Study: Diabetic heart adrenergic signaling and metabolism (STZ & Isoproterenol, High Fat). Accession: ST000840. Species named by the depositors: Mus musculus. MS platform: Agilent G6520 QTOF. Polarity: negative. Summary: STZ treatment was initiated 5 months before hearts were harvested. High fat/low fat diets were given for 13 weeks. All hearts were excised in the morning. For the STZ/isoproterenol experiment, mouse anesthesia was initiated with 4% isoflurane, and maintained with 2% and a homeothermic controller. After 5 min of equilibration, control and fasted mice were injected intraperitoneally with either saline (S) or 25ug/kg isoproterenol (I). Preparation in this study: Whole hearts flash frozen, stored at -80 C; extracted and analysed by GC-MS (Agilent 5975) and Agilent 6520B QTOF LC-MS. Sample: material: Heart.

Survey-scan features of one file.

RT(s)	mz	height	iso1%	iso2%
1323	398.866	1.0e3	-	-
1323	270.898	8.2e2	-	-
1324	318.888	1.1e3	-	-
1325	146.029	7.9e2	-	-
1326	138.938	1.0e3	-	-
1326	195.912	8.8e2	-	-
1327	442.865	8.4e2	-	-
1327	211.932	8.3e2	-	-
1327	137.937	7.6e2	-	-
1327	235.923	6.9e2	-	-
1330	275.105	8.2e2	-	-
1331	216.915	8.9e2	-	-
1332	959.975	9.6e2	-	-
1333	294.893	1.3e3	-	-
1333	276.934	9.2e2	-	-
1334	275.108	9.3e2	-	-
1334	176.982	7.9e2	-	-
1335	289.912	1.2e3	-	-
1335	395.873	9.8e2	-	-
1335	435.286	9.1e2	-	-
1336	380.906	1.2e3	-	-
1336	177.041	7.5e2	-	-
1336	192.070	6.9e2	-	-
1336	456.836	6.9e2	-	-
1337	434.297	1.1e3	-	-
1337	297.825	8.7e2	-	-
1338	290.907	1.2e3	-	-
1338	365.890	9.6e2	-	-
1340	456.832	7.1e2	-	-
1341	235.925	8.2e2	-	-
1341	416.271	8.1e2	-	-
1341	137.937	7.3e2	-	-
1342	247.047	1.4e3	-	-
1342	473.282	7.9e2	-	-
1342	188.941	7.3e2	-	-
1343	318.891	7.8e2	-	-
1343	197.956	7.3e2	-	-
1343	358.881	6.9e2	-	-
1344	247.045	1.2e3	-	-
1345	208.072	7.0e2	-	-
1347	350.862	1.2e3	-	-
1347	456.828	9.1e2	-	-
1347	177.041	8.6e2	-	-
1347	462.265	8.0e2	-	-
1347	534.811	7.3e2	-	-
1349	313.909	1.2e3	-	-
1351	209.936	1.1e3	-	-
1351	691.977	8.8e2	-	-
1351	462.274	7.8e2	-	-
1351	297.823	7.0e2	-	-
1352	365.894	9.9e2	-	-
1352	473.277	7.0e2	-	-
1353	255.233	7.8e2	-	-
1353	459.308	7.8e2	-	-
1354	330.920	1.3e3	-	-
1354	268.903	1.3e3	-	-
1354	197.040	9.5e2	-	-
1355	473.285	7.9e2	-	-
1356	314.907	1.3e3	-	-
1357	247.044	1.2e3	-	-
1357	283.265	7.0e2	-	-
1358	463.271	1.1e3	-	-
1359	477.268	7.9e2	-	-
1360	478.885	1.5e3	-	-
1360	275.224	1.3e3	-	-
1360	150.971	1.1e3	-	-
1360	447.272	8.9e2	-	-
1361	480.888	1.0e3	-	-
1361	500.841	7.7e2	-	-
1363	197.960	7.1e2	-	-
1364	138.937	1.1e3	-	-
1364	463.276	1.0e3	-	-
1364	230.920	9.9e2	-	-
1364	382.899	9.6e2	-	-
1364	235.924	7.6e2	-	-
1364	477.274	7.5e2	-	-
1364	416.272	7.2e2	-	-
1366	434.298	8.3e2	-	-
1367	332.917	7.2e2	-	-
1369	318.887	1.0e3	-	-
1369	216.920	7.7e2	-	-
1371	197.957	7.0e2	-	-
1372	325.024	6.9e2	-	-
1374	233.045	1.5e3	-	-
1376	434.292	8.9e2	-	-
1377	209.935	1.4e3	-	-
1377	418.245	6.8e2	-	-
1378	275.108	1.1e3	-	-
1378	372.974	6.9e2	-	-
1379	395.869	1.3e3	-	-
1379	176.980	7.0e2	-	-
1380	959.965	8.9e2	-	-
1382	216.917	8.1e2	-	-
1382	208.071	7.0e2	-	-
1383	477.268	8.4e2	-	-
1384	365.891	8.9e2	-	-
1385	276.934	1.0e3	-	-
1386	394.857	7.2e2	-	-
1387	273.883	1.1e3	-	-
1387	191.022	9.1e2	-	-
